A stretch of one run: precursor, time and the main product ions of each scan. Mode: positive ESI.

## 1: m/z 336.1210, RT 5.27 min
strong (>30%): 336.1204
medium (5-30%): 308.0892
weak (<5%): 296.1471

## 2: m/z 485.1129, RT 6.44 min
strong (>30%): 485.1130
medium (5-30%): 158.9631

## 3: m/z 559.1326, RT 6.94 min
strong (>30%): 559.1311
medium (5-30%): 226.9512
weak (<5%): 158.9643 216.9219 90.9748 357.0661 238.1163

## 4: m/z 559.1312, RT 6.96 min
strong (>30%): 559.1308
medium (5-30%): 226.9510
weak (<5%): 158.9639 90.9744 181.0812 216.9219 80.9490

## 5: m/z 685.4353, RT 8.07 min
strong (>30%): 685.4350
weak (<5%): 158.9635 216.9212 226.9488 683.5923 200.9506 218.9158

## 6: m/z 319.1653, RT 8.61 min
strong (>30%): 319.1664
medium (5-30%): 184.8876 213.1113
weak (<5%): 278.1370 237.1093 261.1132 182.8951

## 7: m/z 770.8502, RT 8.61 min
strong (>30%): 226.9504
medium (5-30%): 362.9260 158.9627 430.9133 90.9754 294.9379
weak (<5%): 227.9540 498.8982 363.9286 566.8820

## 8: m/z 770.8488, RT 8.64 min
strong (>30%): 226.9500
medium (5-30%): 362.9255 158.9623 430.9132 294.9390
weak (<5%): 227.9531 90.9753 228.9546 498.9024 363.9315 431.9146 200.9495 362.8545

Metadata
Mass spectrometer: maXis
Run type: pooled QC
Method: positive polarity, maXis Q-TOF
Title: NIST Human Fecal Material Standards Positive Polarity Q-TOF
